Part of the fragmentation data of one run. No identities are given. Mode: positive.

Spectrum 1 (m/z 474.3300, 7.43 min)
92.051 5
132.046 7
134.063 5
153.040 5
160.039 31
161.041 8
178.050 93
179.051 6
180.053 4
196.061 100
197.064 9

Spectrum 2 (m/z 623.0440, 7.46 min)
274.932 4
289.944 6
290.922 6
292.922 5
331.954 13
351.960 7
393.971 15
413.977 16
415.973 17
455.987 17
475.991 16
477.990 38
540.007 100
541.010 14
558.016 28
559.021 4

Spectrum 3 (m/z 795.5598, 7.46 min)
795.545 100

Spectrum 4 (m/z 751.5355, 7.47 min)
751.515 100

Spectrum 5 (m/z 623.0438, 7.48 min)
331.954 9
349.965 5
351.967 9
373.963 5
393.970 13
413.976 12
415.973 11
455.987 10
475.994 21
477.988 35
494.000 5
540.005 100
541.007 13
558.015 29

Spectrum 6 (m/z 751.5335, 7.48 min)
384.722 100

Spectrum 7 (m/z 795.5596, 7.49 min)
90.975 100
471.343 78
472.908 60
534.943 71
597.075 59

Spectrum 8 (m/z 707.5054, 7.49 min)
504.317 56
608.459 54
622.034 58
668.407 86
686.415 100
687.425 56

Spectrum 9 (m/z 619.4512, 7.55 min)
274.933 5
331.952 9
333.953 6
351.959 8
352.942 4
353.958 5
354.939 5
373.964 6
393.969 9
395.972 5
413.979 7
415.973 13
455.988 19
457.983 4
475.992 16
477.990 32
478.992 4
540.005 100
541.012 11
558.018 33

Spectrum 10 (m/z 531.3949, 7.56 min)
465.376 3
531.389 100

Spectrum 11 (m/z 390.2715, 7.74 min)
69.071 20
95.086 14
97.101 7
108.044 44
110.061 13
121.100 13
133.100 8
134.024 20
135.030 9
135.115 10
136.039 100
137.041 20
138.055 8
149.134 10
152.035 30
154.050 16
204.065 17
218.080 7
232.100 17
236.095 10
260.132 8
303.184 8

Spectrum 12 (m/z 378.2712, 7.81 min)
80.051 4
95.087 11
97.102 4
108.044 23
110.060 14
136.039 100
137.039 10
319.227 5
334.270 11

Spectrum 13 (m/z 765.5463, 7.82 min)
490.049 100

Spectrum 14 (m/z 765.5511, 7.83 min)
765.535 100

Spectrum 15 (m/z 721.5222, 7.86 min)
721.509 100

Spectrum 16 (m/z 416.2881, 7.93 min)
69.070 9
79.055 10
81.070 22
83.085 8
91.055 7
95.085 23
97.103 14
108.043 28
109.100 27
134.023 30
136.038 100
137.039 8
151.114 8
152.034 53
154.049 32
180.030 11
204.067 15
218.080 17
232.098 16
264.121 8
278.134 8
313.208 7

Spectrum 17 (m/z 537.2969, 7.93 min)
133.087 7
316.175 7
407.227 9
422.244 11
423.239 10
436.252 7
437.271 57
438.275 10
449.242 7
464.284 10
465.303 7
494.272 8
495.272 13
497.275 9
508.245 13
509.291 100
510.291 42
522.262 27
523.273 10
535.304 7

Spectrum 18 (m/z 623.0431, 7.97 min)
268.987 5
351.954 6
393.971 15
395.966 5
413.977 9
415.974 18
455.988 26
457.988 6
475.998 22
477.988 36
478.992 10
540.007 100
541.009 13
558.015 34
559.018 6

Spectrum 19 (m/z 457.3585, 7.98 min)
165.092 38
416.251 100
438.298 34

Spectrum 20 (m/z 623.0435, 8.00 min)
331.953 7
349.969 6
351.963 9
352.947 5
353.957 5
393.969 23
395.968 5
413.975 12
415.971 11
455.989 19
457.980 8
475.992 16
477.000 4
477.989 43
478.987 6
540.005 100
541.008 9
558.018 33
559.019 6

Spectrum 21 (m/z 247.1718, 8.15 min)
83.061 5
107.059 5
124.087 100
125.090 12
148.086 18
165.113 8
194.137 6

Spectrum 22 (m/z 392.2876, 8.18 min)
95.087 5
97.102 4
108.044 23
110.060 13
123.114 6
136.039 100
137.042 10
138.053 10
225.129 5
239.236 9
348.286 5
374.269 15

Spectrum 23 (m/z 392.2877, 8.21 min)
80.049 6
95.086 8
108.044 32
110.061 11
136.039 100
137.042 10
154.049 6
374.268 10

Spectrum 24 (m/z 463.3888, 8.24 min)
83.086 8
97.100 4
109.100 5
149.095 9
163.112 9
165.090 100
166.094 16
174.097 4
175.113 8
177.092 17
177.156 5
189.127 6
191.107 22
199.111 5
201.128 8
205.123 14
219.138 6
231.137 8
289.212 5
303.227 4
427.360 11
428.368 6

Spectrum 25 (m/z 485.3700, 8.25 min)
184.886 100
205.080 80
245.141 75
482.343 90

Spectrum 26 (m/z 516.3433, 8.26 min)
104.048 5
109.102 5
128.954 4
132.043 12
134.059 52
135.062 4
160.039 100
161.044 20
176.073 5
178.051 78
179.050 7
196.061 16
197.063 6
238.071 52
239.074 7
513.519 4

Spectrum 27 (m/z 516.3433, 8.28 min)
95.085 6
134.059 50
160.040 100
161.040 18
178.050 51
180.058 6
196.062 10
238.070 26
239.071 10
250.836 10

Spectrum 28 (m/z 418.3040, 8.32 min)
69.069 5
81.071 5
83.085 7
93.070 4
95.087 5
107.088 5
108.045 16
109.100 5
110.061 7
134.024 9
136.039 100
137.043 11
152.035 24
153.037 6
154.050 17
204.066 7
218.080 8
232.099 12
246.115 7
264.122 6
288.156 5
400.283 9

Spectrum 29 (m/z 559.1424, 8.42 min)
209.037 43
225.045 81
227.046 48
268.832 37
287.008 72
356.075 77
357.076 100

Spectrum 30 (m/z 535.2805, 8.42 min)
73.047 89
91.058 23
223.062 100
225.043 88
267.001 61
268.980 21
281.053 30
282.048 25
285.010 77
286.014 45
299.059 100
355.072 95
356.071 52
357.066 31
359.031 23
371.099 24
435.248 32
447.226 24
507.239 17
507.277 42
508.275 17
509.288 18

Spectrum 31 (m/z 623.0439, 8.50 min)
204.974 6
291.937 7
331.953 7
371.972 5
393.969 18
413.983 7
415.974 12
455.985 19
457.982 4
475.991 22
477.988 52
478.986 7
540.008 100
541.011 14
542.022 6
558.014 36
559.022 5
602.031 6

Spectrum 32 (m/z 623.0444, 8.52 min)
125.992 4
291.939 6
331.953 14
333.949 6
351.961 6
353.958 9
393.972 12
395.965 5
413.979 10
415.971 19
455.992 17
457.983 8
475.996 22
477.992 56
478.980 9
495.999 5
540.005 100
541.014 12
558.018 34
559.023 5
602.014 5

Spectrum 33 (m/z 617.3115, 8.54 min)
299.139 100
300.143 18
393.969 9
413.978 5
455.980 8
475.984 4
477.989 12
540.005 43
558.023 9
585.269 4

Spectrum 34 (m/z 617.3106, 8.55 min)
125.992 9
268.980 6
289.939 12
291.936 6
299.140 99
300.144 10
331.955 8
353.958 6
354.941 6
373.955 9
393.971 16
413.974 15
414.972 7
415.977 8
416.957 7
455.985 11
457.975 8
475.992 38
477.992 39
540.009 100
558.022 23
585.266 15

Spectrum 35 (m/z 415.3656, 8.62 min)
123.082 7
151.075 100
152.079 12
165.091 5
176.087 5
191.107 30
205.123 7

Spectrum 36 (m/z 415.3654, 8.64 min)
97.100 6
123.082 15
125.133 4
151.075 100
152.078 12
177.092 10
191.107 20
205.120 5
224.901 5

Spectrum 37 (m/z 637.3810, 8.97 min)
184.889 19
295.114 20
519.352 16
634.151 42
635.143 100

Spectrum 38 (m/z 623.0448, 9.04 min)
331.955 6
351.965 7
353.957 6
393.971 16
413.981 9
415.973 15
455.989 15
457.982 6
475.996 14
477.990 34
478.986 5
540.006 100
541.008 8
558.017 32

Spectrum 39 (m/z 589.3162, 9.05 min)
123.040 6
205.022 5
299.142 12
300.146 9
301.154 100
302.161 34
558.019 5
574.597 5

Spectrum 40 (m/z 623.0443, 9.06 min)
289.944 7
291.936 5
329.955 6
331.954 7
351.955 6
393.972 21
395.967 6
413.976 13
415.976 12
455.985 15
457.985 4
475.995 23
477.991 31
478.982 4
540.005 100
541.008 10
558.016 28

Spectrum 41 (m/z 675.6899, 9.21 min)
135.116 5
303.305 15
321.315 22
322.318 5
338.342 100
339.345 29

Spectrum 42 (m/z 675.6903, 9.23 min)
83.086 7
97.100 7
111.117 6
114.091 5
254.247 4
303.304 14
321.315 29
322.317 7
338.342 100
339.345 26

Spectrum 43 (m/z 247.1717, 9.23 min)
83.060 12
107.060 22
124.087 100
125.089 9
148.088 15
165.112 7

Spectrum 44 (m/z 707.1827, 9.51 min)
184.886 17
223.060 45
224.068 19
225.061 33
284.808 17
285.007 19
287.006 20
299.067 38
300.056 24
341.016 16
342.016 23
343.002 19
355.070 49
356.069 64
357.069 100
358.069 19
360.025 14
361.024 26
371.105 47
372.098 21
373.100 34
447.110 14

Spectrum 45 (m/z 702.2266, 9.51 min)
73.046 11
149.045 12
223.063 25
225.047 10
266.998 9
281.048 20
285.010 23
299.062 36
300.068 9
301.059 16
341.021 11
355.068 100
356.068 38
357.065 19
359.029 35
360.030 14
361.023 11
371.099 26
372.104 12
429.086 35
430.090 13
445.113 7

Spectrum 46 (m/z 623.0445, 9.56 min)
331.952 8
351.959 5
391.973 5
393.970 18
413.974 8
415.973 12
455.985 14
457.980 8
475.997 16
477.989 42
540.006 100
541.009 13
558.019 30

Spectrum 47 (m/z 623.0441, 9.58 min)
289.946 5
331.954 9
349.965 5
353.954 6
393.972 18
395.970 6
413.977 13
415.971 17
455.988 20
475.995 23
476.996 5
477.988 27
540.006 100
541.011 17
558.018 34

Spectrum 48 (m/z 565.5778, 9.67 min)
80.948 4
140.904 4
155.108 4
281.296 12
282.279 99
283.282 10
284.305 4
299.306 14
300.310 4
309.320 14
310.311 100
311.311 21
312.314 5
327.335 13
328.341 5

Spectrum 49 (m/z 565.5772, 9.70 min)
184.891 4
253.078 5
281.294 20
282.280 100
283.283 11
284.287 5
299.306 19
309.330 14
310.311 82
311.315 15
327.337 27
397.189 4

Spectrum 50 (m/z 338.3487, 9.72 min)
67.054 25
69.070 85
79.054 58
81.070 62
83.086 100
93.070 88
95.086 81
97.064 53
97.101 98
100.075 50
107.085 65
109.102 34
111.080 55
111.116 31
114.092 34
121.101 60
123.117 24
125.095 40
135.117 52
149.132 30
153.126 27
163.149 21

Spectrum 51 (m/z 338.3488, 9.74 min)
67.054 18
69.070 100
71.085 20
79.055 33
81.070 49
83.085 70
86.060 32
93.070 47
95.086 54
97.065 46
97.101 49
100.076 43
102.091 21
107.085 40
109.101 30
111.082 36
114.090 34
121.100 42
123.117 15
128.106 22
135.115 28
149.132 27

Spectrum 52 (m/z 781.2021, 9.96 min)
223.061 50
225.049 17
281.053 28
283.051 15
284.814 33
285.008 38
285.822 15
287.015 19
297.085 22
299.064 40
341.014 40
355.071 47
356.070 100
357.075 43
359.034 21
360.035 36
371.101 30
372.092 17
373.102 44
429.080 25
446.115 25
447.112 15

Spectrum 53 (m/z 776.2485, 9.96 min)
167.055 14
223.063 26
225.042 12
281.051 15
285.008 18
286.011 12
297.086 22
298.082 10
299.064 48
341.017 12
355.070 100
356.071 49
357.071 30
359.024 36
360.025 15
361.025 12
371.102 60
372.105 20
373.086 19
429.089 51
431.091 11
445.117 26

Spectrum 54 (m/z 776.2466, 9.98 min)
223.064 31
281.051 17
285.009 18
297.085 17
299.063 36
300.066 17
341.019 15
355.069 100
356.071 47
357.066 15
358.066 11
359.029 29
360.032 17
361.028 9
371.103 67
372.106 21
373.096 19
429.091 39
430.089 18
445.120 12
446.118 9
503.110 11

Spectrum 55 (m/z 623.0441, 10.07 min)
291.937 5
331.954 13
333.950 4
351.959 5
353.962 6
373.966 5
393.971 9
395.967 6
413.979 15
415.973 13
455.989 18
457.982 5
475.995 21
477.991 44
478.982 5
540.007 100
541.011 12
558.014 33

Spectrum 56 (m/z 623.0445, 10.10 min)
269.936 5
287.946 4
351.960 8
393.970 20
413.981 13
415.973 11
455.987 18
457.989 7
475.998 14
477.989 32
540.007 100
541.011 11
558.015 26

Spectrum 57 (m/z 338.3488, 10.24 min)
67.055 23
69.070 66
70.072 16
71.088 19
79.054 33
81.071 28
83.085 100
93.070 46
95.086 69
97.065 35
97.100 68
100.075 25
107.087 42
109.102 39
111.081 20
111.117 21
114.091 19
121.102 33
125.096 24
128.106 15
135.116 46
149.132 27

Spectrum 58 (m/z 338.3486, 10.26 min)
67.054 13
69.070 87
71.085 17
81.070 29
83.085 100
86.060 32
93.069 57
95.085 45
97.064 55
97.101 56
100.075 39
107.084 39
109.101 33
111.081 46
111.118 15
114.091 38
121.101 54
123.117 23
125.095 34
135.117 62
139.113 22
149.133 19

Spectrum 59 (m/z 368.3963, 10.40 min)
67.052 20
69.073 34
86.061 26
88.076 79
100.078 22
102.091 100
116.107 24
123.044 27
130.122 45
251.086 24
257.270 21

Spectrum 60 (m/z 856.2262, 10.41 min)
223.064 33
225.059 19
297.083 16
299.067 31
301.062 24
355.072 100
356.072 63
357.069 80
358.069 28
359.027 24
360.033 24
361.026 19
371.100 46
372.102 46
373.097 76
374.100 17
429.088 32
430.088 23
431.087 30
432.090 29
446.117 22
447.121 32

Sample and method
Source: Homo sapiens
Instrument: maXis
Study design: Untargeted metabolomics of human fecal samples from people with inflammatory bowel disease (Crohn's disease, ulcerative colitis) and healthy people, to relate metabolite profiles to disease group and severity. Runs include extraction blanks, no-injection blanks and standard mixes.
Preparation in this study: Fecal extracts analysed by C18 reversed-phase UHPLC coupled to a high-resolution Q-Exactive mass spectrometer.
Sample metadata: clinical group: ulcerative colitis; material: feces
Title: IBD Severity Part 2 Human Samples
Repository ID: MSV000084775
